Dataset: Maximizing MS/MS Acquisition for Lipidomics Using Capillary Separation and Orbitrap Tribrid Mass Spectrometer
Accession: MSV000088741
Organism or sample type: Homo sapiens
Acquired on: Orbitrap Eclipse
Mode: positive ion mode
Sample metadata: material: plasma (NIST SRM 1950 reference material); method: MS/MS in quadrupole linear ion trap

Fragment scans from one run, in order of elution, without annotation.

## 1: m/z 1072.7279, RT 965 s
peakList = {104.1180: 100, 486.2650: 37, 493.3300: 36, 485.3070: 28, 492.3540: 27, 494.3690: 23, 487.2761: 22, 105.0561: 18, 184.0981: 16, 546.3840: 15}

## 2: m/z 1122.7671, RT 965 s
peakList = {184.0591: 100, 594.3790: 30, 529.4901: 28, 104.0620: 28, 511.3841: 6, 492.3910: 6, 535.2080: 2, 551.3580: 2, 596.3450: 2, 124.8970: 2}

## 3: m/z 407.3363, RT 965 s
peakList = {89.1080: 100, 133.1040: 49, 57.0121: 38, 149.0571: 31, 389.2451: 20, 85.0790: 19, 123.1340: 11, 95.0990: 10, 177.0380: 9, 69.0420: 8}

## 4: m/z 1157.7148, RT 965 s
peakList = {184.1111: 100, 529.4750: 15, 522.4340: 14, 636.4160: 13, 86.1130: 7, 504.3651: 5, 511.4530: 4, 485.3130: 3, 492.3290: 2, 544.3110: 2}

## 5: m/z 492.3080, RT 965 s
peakList = {146.9330: 100, 346.3480: 95, 363.2151: 88, 419.2640: 49, 448.3470: 19, 307.0860: 14, 475.3330: 11, 368.3751: 8, 177.0060: 5}

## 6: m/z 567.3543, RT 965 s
peakList = {104.0510: 100, 184.0401: 51, 509.3520: 42, 86.0650: 30, 87.0311: 17, 105.0591: 16, 550.2860: 7, 130.9940: 6, 123.1370: 5, 515.4070: 5}

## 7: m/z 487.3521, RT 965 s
peakList = {348.3871: 100, 346.3140: 23, 347.3140: 20, 105.0580: 12, 411.0900: 7, 123.0810: 6, 377.1630: 3, 347.9641: 3, 321.1781: 3, 471.3200: 2}

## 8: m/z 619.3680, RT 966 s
peakList = {492.3971: 100, 551.4470: 54, 184.0790: 26, 86.0110: 7, 133.1271: 6, 89.1090: 6, 86.9760: 6, 583.6841: 4, 146.9921: 4, 262.1840: 4}

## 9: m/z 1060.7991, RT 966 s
peakList = {184.1040: 100, 104.0991: 98, 531.4390: 58, 530.4530: 55, 532.4070: 30, 529.3890: 29, 185.0500: 28, 186.0500: 18, 512.4481: 14, 513.5170: 13}

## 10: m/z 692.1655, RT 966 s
peakList = {168.1351: 100, 214.1640: 89, 170.1520: 21, 112.1240: 20, 196.1071: 19, 126.0520: 10, 151.1280: 9, 98.1010: 7, 68.9881: 6, 184.0440: 6}

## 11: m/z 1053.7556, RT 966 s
peakList = {184.0410: 100, 531.4470: 31, 185.0470: 30, 523.3770: 28, 524.4250: 25, 530.4160: 23, 186.0760: 16, 525.4641: 15, 532.4191: 13, 522.4130: 12}

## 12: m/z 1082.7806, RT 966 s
peakList = {104.0780: 100, 493.3911: 45, 494.2520: 39, 492.3481: 38, 552.4250: 24, 184.1620: 21, 105.1060: 19, 495.3580: 17, 554.4170: 16, 553.3170: 13}

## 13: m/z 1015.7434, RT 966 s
peakList = {184.1250: 100, 104.1320: 78, 522.3910: 58, 496.4370: 57, 478.3430: 14, 504.3730: 14, 86.1151: 8, 258.0730: 2, 313.2680: 2, 339.3380: 2}

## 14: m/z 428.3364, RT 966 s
peakList = {202.9940: 100, 204.0740: 62, 139.0940: 33, 71.0691: 23, 185.0981: 22, 121.0940: 18, 140.0871: 15, 56.9720: 14, 186.0710: 13, 271.1081: 11}

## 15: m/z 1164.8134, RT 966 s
peakList = {184.0350: 100, 185.0531: 20, 104.0980: 16, 530.3740: 9, 638.3970: 7, 529.4581: 7, 637.3611: 5, 186.0610: 5, 125.0231: 3, 636.5001: 3}

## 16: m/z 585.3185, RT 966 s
peakList = {104.1020: 100, 529.3150: 71, 282.0540: 55, 314.0620: 52, 86.0451: 33, 271.9660: 25, 184.1640: 22, 329.9230: 20, 526.2160: 14, 312.0320: 13}

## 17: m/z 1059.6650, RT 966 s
peakList = {184.1051: 100, 530.4570: 58, 531.4090: 41, 529.5240: 38, 185.0370: 22, 512.4460: 14, 511.4600: 10, 513.4730: 9, 186.0430: 8, 103.8951: 4}

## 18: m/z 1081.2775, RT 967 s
peakList = {104.1431: 100, 492.3611: 74, 493.3090: 68, 551.4360: 28, 105.1021: 23, 86.0571: 16, 552.3450: 15, 184.0720: 12, 494.3391: 9, 458.7490: 9}

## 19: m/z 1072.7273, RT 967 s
peakList = {104.1371: 100, 491.4050: 87, 485.3580: 71, 550.3950: 29, 544.4171: 23, 184.0880: 22, 86.0950: 12, 345.3370: 7, 146.9220: 7, 339.3260: 4}

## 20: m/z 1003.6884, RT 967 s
peakList = {104.1280: 100, 492.3610: 99, 551.3041: 44, 183.9290: 41, 258.0730: 14, 540.1120: 14, 794.8070: 12, 551.6720: 12, 419.1460: 10, 485.1690: 9}

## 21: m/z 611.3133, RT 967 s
peakList = {104.1220: 100, 267.9750: 37, 323.0310: 31, 268.9330: 31, 355.1211: 31, 485.3980: 30, 357.0700: 24, 458.5160: 17, 564.2840: 16, 544.3690: 16}

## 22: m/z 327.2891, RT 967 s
peakList = {56.9001: 100, 127.0630: 47, 98.9950: 26, 109.0880: 24, 89.0920: 18, 133.1411: 11, 67.0130: 9, 233.0051: 8, 95.0800: 7, 152.9690: 6}

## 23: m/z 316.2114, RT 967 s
peakList = {216.0851: 100, 102.0200: 37, 176.1171: 28, 123.1120: 24, 56.9561: 24, 83.0681: 20, 54.9260: 18, 81.0171: 16, 95.0640: 16, 140.1221: 13}

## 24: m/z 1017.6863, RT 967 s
peakList = {184.0401: 100, 104.1171: 74, 522.4061: 52, 496.4231: 52, 478.3871: 14, 504.4190: 13, 258.0830: 3, 339.2870: 2, 125.0281: 2, 313.1750: 1}

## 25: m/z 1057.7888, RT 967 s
peakList = {184.0721: 100, 104.0940: 87, 528.4180: 52, 529.3540: 32, 527.4221: 28, 510.3940: 9, 511.4380: 8, 86.1000: 6, 185.0120: 5, 509.3710: 5}

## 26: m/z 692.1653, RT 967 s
peakList = {168.1210: 100, 214.1310: 72, 169.1150: 71, 215.0640: 59, 197.0640: 34, 196.1880: 27, 183.9820: 25, 112.0761: 19, 171.0291: 17, 127.0371: 15}

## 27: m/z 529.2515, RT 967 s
peakList = {183.8370: 100, 346.3830: 95, 105.9910: 78, 258.1310: 63, 183.2110: 33, 103.9560: 26, 452.3050: 24, 86.9220: 22, 87.9000: 18, 125.8760: 13}

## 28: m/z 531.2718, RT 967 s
peakList = {185.1200: 100, 186.0630: 72, 513.5220: 56, 348.4280: 9, 454.4041: 5, 258.1650: 4, 347.4150: 4, 259.1631: 4, 260.1780: 3, 511.5550: 2}

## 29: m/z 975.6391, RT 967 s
peakList = {522.3541: 100, 104.1140: 40, 184.0431: 39, 504.3080: 18, 257.8360: 13, 496.4710: 10, 277.2081: 9, 201.1000: 9, 157.1491: 6, 356.7220: 6}

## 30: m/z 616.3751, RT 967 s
peakList = {142.0571: 100, 133.0141: 34, 363.2430: 22, 419.3100: 13, 134.0531: 10, 417.2581: 9, 90.0710: 8, 416.2380: 8, 177.0680: 8, 307.1400: 5}

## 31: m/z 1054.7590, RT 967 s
peakList = {184.0300: 100, 104.1411: 87, 524.4641: 30, 184.9680: 28, 186.0520: 23, 523.3930: 19, 531.4691: 18, 532.4481: 18, 530.4091: 16, 525.3820: 16}

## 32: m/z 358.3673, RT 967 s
peakList = {99.0510: 100, 269.0981: 15, 54.9460: 6, 225.1301: 4, 81.0471: 3, 340.2740: 3, 83.0870: 1, 57.0090: 1, 248.1770: 1}

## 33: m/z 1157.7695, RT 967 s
peakList = {184.0280: 100, 529.4760: 15, 522.3320: 14, 636.4421: 13, 86.1050: 7, 504.2590: 4, 511.3860: 4, 124.9170: 3, 492.4560: 2, 637.0330: 2}

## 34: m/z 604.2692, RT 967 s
peakList = {322.1050: 100, 104.0780: 98, 268.0261: 92, 262.9460: 37, 102.0471: 33, 556.2280: 30, 490.1971: 20, 294.2650: 20, 283.9910: 20, 450.2610: 19}

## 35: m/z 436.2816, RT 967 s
peakList = {127.0590: 100, 154.9640: 63, 418.3270: 35, 56.9681: 30, 148.9631: 23, 265.2420: 23, 282.2450: 21, 95.1271: 19, 80.9790: 18, 88.0690: 17}

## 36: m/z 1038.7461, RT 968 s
peakList = {184.0860: 100, 104.1140: 30, 529.4720: 28, 511.4261: 15, 510.3580: 12, 86.0431: 7, 509.5310: 2, 185.2191: 2, 186.1010: 1, 161.9740: 1}

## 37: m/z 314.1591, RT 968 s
peakList = {225.0880: 100, 91.0061: 95, 54.9050: 78, 92.0370: 56, 81.0490: 55, 149.0050: 41, 149.9560: 30, 56.9430: 14, 99.0950: 11, 225.9500: 6}

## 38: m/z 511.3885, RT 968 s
peakList = {86.0780: 100, 454.4341: 68, 313.3571: 47, 301.1700: 39, 312.2730: 26, 87.1031: 23, 453.3790: 20, 163.0300: 15, 133.1030: 15, 184.0570: 10}

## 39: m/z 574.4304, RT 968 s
peakList = {133.0721: 100, 89.0500: 83, 183.9691: 77, 319.2350: 58, 104.0360: 46, 164.9700: 41, 121.0580: 27, 85.1031: 26, 185.0920: 26, 209.0450: 21}

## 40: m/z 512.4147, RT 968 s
peakList = {86.0680: 100, 453.3370: 92, 312.3401: 42, 87.1171: 28, 162.9601: 22, 184.0890: 19, 125.0210: 14, 452.3070: 12, 133.0960: 11, 89.1220: 10}

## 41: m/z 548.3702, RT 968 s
peakList = {184.0670: 100, 184.9740: 25, 104.1271: 13, 490.3690: 12, 119.0601: 5, 86.0740: 4, 120.0141: 3, 133.0800: 2, 531.6220: 2, 105.0531: 1}

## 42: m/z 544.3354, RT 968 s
peakList = {485.3080: 100, 147.0110: 7, 339.2860: 7, 184.0600: 7, 484.8111: 2, 441.3140: 1}

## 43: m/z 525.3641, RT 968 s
peakList = {104.0900: 100, 184.0461: 86, 186.0701: 60, 185.0611: 52, 105.1200: 47, 507.3921: 30, 106.1360: 17, 187.0381: 13, 86.1100: 8, 87.0831: 5}

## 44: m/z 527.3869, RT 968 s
peakList = {184.0721: 100, 133.0780: 48, 89.1161: 46, 328.2241: 25, 327.2540: 23, 509.4070: 18, 134.0571: 14, 177.0741: 13, 90.1171: 9, 86.1031: 5}

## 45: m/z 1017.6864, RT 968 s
peakList = {184.0190: 100, 104.1371: 78, 523.3320: 31, 497.3820: 28, 498.4270: 25, 524.2791: 23, 185.1030: 22, 496.4100: 21, 522.4011: 15, 105.0920: 14}

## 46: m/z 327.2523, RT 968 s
peakList = {57.0150: 100, 127.0800: 41, 99.0250: 21, 109.0650: 19, 89.1040: 14, 67.0070: 7, 133.0950: 6, 309.0891: 5, 233.0331: 5, 95.0500: 5}

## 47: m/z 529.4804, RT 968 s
peakList = {346.4010: 100, 105.9840: 89, 258.1980: 67, 183.1380: 44, 86.9430: 33, 88.8980: 26, 452.4140: 26, 103.8620: 21, 125.8600: 14, 240.1970: 5}

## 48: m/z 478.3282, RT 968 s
peakList = {86.0930: 100, 419.3531: 81, 337.2560: 28, 383.3600: 25, 162.9641: 23, 225.0690: 17, 125.0560: 16, 297.1370: 16, 226.9841: 14, 167.0550: 14}

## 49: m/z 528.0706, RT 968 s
peakList = {511.5360: 100, 184.0660: 43, 258.2690: 37, 105.9441: 34, 452.4400: 17, 86.9290: 17, 240.2630: 2, 199.2570: 2, 181.8650: 2, 99.0870: 1}

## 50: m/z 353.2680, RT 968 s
peakList = {71.0720: 100, 72.9710: 80, 56.9910: 50, 85.0740: 49, 86.9481: 17, 81.0370: 16, 58.9920: 13, 102.9990: 13, 211.1660: 12, 121.0330: 11}

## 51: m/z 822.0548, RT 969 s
peakList = {104.1190: 100, 184.0200: 68, 529.2451: 36, 86.0781: 26, 511.3611: 18, 530.4680: 12, 586.4160: 10, 527.1980: 9, 109.0220: 9, 421.8120: 9}

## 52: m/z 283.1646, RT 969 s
peakList = {142.0941: 100, 88.1070: 36, 54.9390: 12, 57.0451: 10, 71.0421: 5, 85.0790: 4, 69.0621: 4, 83.1120: 3, 95.0660: 3, 97.1230: 2}

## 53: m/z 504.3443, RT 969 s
peakList = {86.1011: 100, 446.2931: 88, 162.9290: 26, 87.0780: 25, 125.0220: 16, 445.2990: 14, 181.0320: 9, 184.1050: 8, 70.9881: 5, 310.3751: 5}

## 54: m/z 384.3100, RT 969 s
peakList = {340.2910: 100, 283.1851: 34, 227.0611: 34, 165.0941: 27, 121.1060: 26, 56.9230: 16, 102.1080: 14, 71.0550: 12, 89.0090: 10, 133.0670: 8}

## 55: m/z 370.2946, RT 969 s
peakList = {149.0251: 100, 300.1010: 100, 167.0150: 94, 167.9780: 61, 150.0201: 60, 121.0571: 41, 299.1100: 41, 227.1101: 34, 328.1010: 32, 281.9160: 31}

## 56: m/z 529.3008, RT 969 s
peakList = {105.9630: 100, 512.5350: 85, 183.8430: 69, 258.2560: 15, 103.9410: 9, 453.4920: 9, 185.9520: 8, 259.2100: 7, 107.0331: 5, 62.0290: 1}

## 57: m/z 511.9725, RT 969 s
peakList = {86.0800: 100, 184.0450: 92, 453.3860: 88, 312.3051: 79, 385.6761: 38, 427.7310: 36, 185.0521: 27, 371.7930: 26, 87.0990: 21, 255.3160: 19}

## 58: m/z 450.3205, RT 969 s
peakList = {71.0170: 100, 141.1281: 83, 163.0161: 75, 123.0441: 66, 142.1500: 55, 85.0070: 45, 149.0400: 45, 56.9821: 42, 415.1740: 37, 124.1330: 36}

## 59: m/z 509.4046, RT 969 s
peakList = {88.9700: 100, 133.0540: 88, 104.0480: 24, 184.0090: 21, 177.0220: 20, 466.3500: 16, 346.3871: 13, 123.0140: 11, 327.2701: 11, 491.2780: 8}

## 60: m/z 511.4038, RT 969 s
peakList = {452.4020: 100, 184.1230: 59, 163.0130: 30, 125.0540: 17, 185.0851: 14, 181.0031: 12, 71.0480: 7, 272.3010: 6}

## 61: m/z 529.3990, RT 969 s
peakList = {346.3960: 100, 105.9140: 94, 511.4980: 86, 258.1820: 72, 452.3900: 34, 125.9400: 20, 87.9670: 10, 240.1510: 5, 199.1790: 4, 98.0220: 3}

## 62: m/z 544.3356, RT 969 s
peakList = {486.3040: 100, 105.1391: 15, 485.3390: 14, 146.9371: 7, 86.0861: 7, 184.1281: 6, 340.3340: 5, 339.3290: 1, 442.3260: 1}

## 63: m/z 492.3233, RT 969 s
peakList = {346.3690: 100, 146.9290: 95, 363.2230: 85, 419.2591: 41, 448.3780: 19, 307.1601: 14, 475.3880: 9, 368.3620: 6, 176.9771: 4, 95.1191: 3}

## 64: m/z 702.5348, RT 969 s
peakList = {184.0531: 100, 89.0630: 80, 133.0511: 76, 177.0810: 13, 85.1000: 10, 185.1220: 9, 131.1080: 7, 71.0681: 7, 87.0161: 7, 459.3000: 6}

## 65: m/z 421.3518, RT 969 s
peakList = {171.0820: 100, 172.1040: 95, 89.0800: 66, 133.0650: 49, 57.0350: 45, 71.0770: 31, 85.0831: 27, 365.1960: 20, 403.2790: 15, 239.1490: 14}

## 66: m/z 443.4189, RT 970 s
peakList = {343.3650: 100, 342.2711: 68, 239.0161: 48, 341.2401: 40, 285.2400: 23, 221.0130: 20, 324.3990: 18, 303.2260: 18, 383.2570: 14, 302.3070: 13}

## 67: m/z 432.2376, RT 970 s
peakList = {119.0900: 100, 135.0981: 36, 414.3930: 27, 69.0001: 4, 129.1121: 4, 107.1300: 3, 281.2490: 3, 397.2421: 3, 147.0961: 2, 282.1610: 2}

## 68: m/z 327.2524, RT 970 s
peakList = {56.9491: 100, 239.1290: 39, 221.1510: 38, 57.9800: 35, 127.0880: 32, 128.1060: 24, 109.0701: 16, 99.0610: 15, 225.0331: 10, 110.0580: 10}

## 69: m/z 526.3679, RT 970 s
peakList = {133.0990: 100, 89.1050: 84, 327.1900: 75, 177.0840: 31, 283.1990: 7, 239.1051: 7, 221.1691: 6, 184.1040: 3, 186.0600: 3, 195.1360: 2}

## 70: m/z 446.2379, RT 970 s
peakList = {360.0150: 100, 98.9830: 77, 446.2370: 67, 162.9420: 45, 102.0600: 39, 203.0600: 32, 73.0410: 30, 90.9761: 30, 123.1420: 28, 204.1420: 26}

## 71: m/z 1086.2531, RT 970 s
peakList = {104.1090: 100, 590.9230: 79, 86.0100: 77, 575.8840: 61, 558.7891: 60, 518.1640: 52, 511.4050: 49, 547.8051: 48, 648.9380: 48, 506.0230: 40}

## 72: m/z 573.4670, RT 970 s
peakList = {184.1070: 100, 104.0370: 71, 89.0790: 39, 133.1040: 36, 185.0811: 24, 555.4690: 19, 134.0880: 18, 373.1360: 12, 89.9800: 11, 86.0671: 10}

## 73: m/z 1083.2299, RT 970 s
peakList = {531.7490: 100, 86.0600: 72, 104.1340: 72, 461.7100: 59, 520.8760: 54, 675.0260: 51, 489.8730: 45, 547.6440: 43, 573.8990: 41, 602.9990: 38}

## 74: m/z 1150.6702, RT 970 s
peakList = {104.0701: 100, 485.3690: 82, 544.2971: 63, 184.0621: 60, 86.1160: 15, 522.2960: 15, 529.4180: 12, 511.3370: 9, 504.4960: 8, 529.8021: 6}

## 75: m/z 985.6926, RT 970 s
peakList = {104.1340: 100, 486.2670: 73, 485.3141: 51, 207.1490: 24, 307.8411: 24, 544.3420: 22, 504.2700: 22, 476.0430: 20, 183.9681: 19, 531.2660: 18}

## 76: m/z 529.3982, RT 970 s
peakList = {185.0920: 100, 183.9820: 81, 512.5100: 74, 258.2200: 11, 87.9130: 9, 453.4441: 7, 259.2000: 5, 88.9950: 1, 389.4230: 1, 452.4810: 1}

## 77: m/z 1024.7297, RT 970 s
peakList = {184.1181: 100, 104.1271: 99, 496.3420: 52, 528.3530: 52, 478.3370: 17, 510.3401: 14, 496.8060: 6, 85.9711: 5, 485.2990: 3, 185.1180: 3}

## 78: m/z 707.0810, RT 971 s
peakList = {130.0141: 100, 690.0280: 21, 112.0081: 20, 68.9711: 11, 184.0900: 8, 85.0090: 4, 185.0411: 3, 445.8570: 2, 661.4771: 2, 202.0131: 2}

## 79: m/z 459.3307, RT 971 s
peakList = {381.2610: 100, 313.3541: 26, 146.9790: 24, 403.2470: 20, 117.1161: 16, 339.3820: 11, 239.0271: 11, 225.1240: 10, 265.2380: 9, 298.9531: 8}

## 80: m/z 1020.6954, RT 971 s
peakList = {104.1171: 100, 184.0641: 88, 524.4290: 30, 185.0901: 29, 523.4540: 24, 105.0700: 20, 497.4341: 19, 498.3420: 17, 525.3771: 17, 496.3381: 14}

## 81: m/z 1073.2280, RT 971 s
peakList = {485.2280: 100, 492.4200: 90, 551.4111: 74, 493.3091: 46, 552.3770: 42, 544.1010: 41, 544.4240: 30, 486.3311: 29, 545.2531: 22, 146.9980: 16}

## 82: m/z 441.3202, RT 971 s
peakList = {342.3570: 100, 341.4000: 53, 285.2860: 18, 284.3011: 17, 302.3030: 14, 301.3290: 13, 62.0141: 6, 382.3400: 5, 283.2930: 5, 159.0551: 4}

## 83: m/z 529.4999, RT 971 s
peakList = {511.5240: 100, 183.7970: 73, 105.9100: 30, 258.2370: 25, 86.9700: 24, 452.4810: 12, 240.2710: 2, 62.0350: 2, 181.8780: 2, 199.2100: 1}

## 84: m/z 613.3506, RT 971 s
peakList = {104.0820: 100, 486.2610: 51, 545.2010: 40, 485.1920: 31, 511.2401: 28, 86.0760: 16, 299.1811: 13, 567.2260: 12, 222.9851: 10, 567.5760: 9}

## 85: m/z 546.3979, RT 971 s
peakList = {487.3050: 100, 104.1151: 80, 184.0101: 47, 486.3650: 19, 105.0731: 19, 86.0680: 9, 528.4041: 7, 146.9530: 6, 106.0760: 5, 133.0850: 3}

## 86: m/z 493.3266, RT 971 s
peakList = {364.2080: 100, 420.1920: 95, 347.3260: 94, 146.9641: 86, 363.2170: 56, 476.2720: 24, 307.1010: 17, 308.1420: 16, 475.3011: 15, 449.2290: 11}

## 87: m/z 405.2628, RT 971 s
peakList = {149.0121: 100, 71.1040: 39, 56.9900: 29, 127.1680: 14, 109.0991: 13, 113.0401: 11, 95.0160: 7, 83.0611: 7, 349.1771: 6, 387.3430: 6}

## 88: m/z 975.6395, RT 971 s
peakList = {104.0210: 100, 183.9941: 44, 201.2170: 31, 518.2831: 26, 104.9341: 19, 524.3850: 17, 149.8750: 15, 505.2921: 15, 519.2300: 14, 552.3980: 12}

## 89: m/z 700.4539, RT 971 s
peakList = {184.0381: 100, 201.1051: 19, 119.0421: 14, 185.1240: 13, 401.3031: 11, 328.2430: 10, 111.0460: 9, 120.1500: 7, 273.2121: 7, 101.0460: 6}

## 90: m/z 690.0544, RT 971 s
peakList = {130.0230: 100, 131.0140: 40, 183.9920: 37, 184.9840: 18, 83.9380: 18, 551.5201: 16, 477.3570: 14, 631.1771: 14, 111.9931: 14, 113.0060: 13}

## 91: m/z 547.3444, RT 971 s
peakList = {104.1311: 100, 488.2970: 97, 184.0320: 80, 105.1000: 35, 184.9740: 27, 487.2870: 24, 529.3920: 20, 119.0630: 14, 86.1020: 13, 106.1220: 10}

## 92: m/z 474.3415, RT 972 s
peakList = {397.3460: 100, 158.9861: 68, 418.1591: 41, 125.0581: 36, 203.1720: 23, 119.0550: 21, 456.3700: 20, 259.9160: 19, 109.1291: 18, 299.2050: 17}

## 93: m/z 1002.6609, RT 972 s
peakList = {485.2290: 100, 544.3710: 64, 184.0700: 21, 485.7550: 17, 259.0271: 16, 463.2840: 15, 203.0090: 15, 584.1660: 12, 603.3340: 11, 556.6800: 11}

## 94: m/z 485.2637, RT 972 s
peakList = {146.9751: 100, 339.3491: 99, 441.2580: 22, 361.2570: 8, 177.0350: 7, 202.1420: 5, 184.1790: 5, 89.0431: 5, 285.1720: 5, 135.1210: 4}

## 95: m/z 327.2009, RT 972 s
peakList = {57.0401: 100, 127.1070: 43, 98.9731: 31, 109.0250: 25, 89.0691: 23, 133.0511: 12, 232.9510: 12, 66.9891: 10, 95.0370: 9, 309.2470: 7}

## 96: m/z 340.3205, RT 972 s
peakList = {283.3360: 100, 340.3250: 63, 102.1240: 57, 57.0410: 3, 95.1330: 2, 69.0331: 1, 81.1111: 1}

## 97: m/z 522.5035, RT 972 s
peakList = {105.0300: 100, 183.8670: 76, 504.4390: 66, 339.4150: 25, 258.2071: 17, 104.0880: 13, 445.4050: 9, 240.1810: 1}

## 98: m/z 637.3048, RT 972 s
peakList = {582.3441: 100, 526.2321: 37, 184.0730: 27, 581.2890: 15, 525.2750: 13, 393.1240: 7, 394.0991: 7, 337.0200: 6, 470.1930: 5, 581.8940: 3}

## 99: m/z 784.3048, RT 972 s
peakList = {184.0890: 100, 310.2350: 72, 201.1860: 13, 111.1090: 11, 95.0820: 10, 109.1131: 9, 306.1180: 9, 81.0860: 7, 123.0710: 7, 86.1140: 7}

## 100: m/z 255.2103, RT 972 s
peakList = {199.1220: 100, 171.1620: 37, 69.0110: 36, 56.9761: 36, 173.1050: 32, 83.1140: 32, 157.0790: 30, 97.1240: 29, 143.0070: 26, 54.9981: 23}
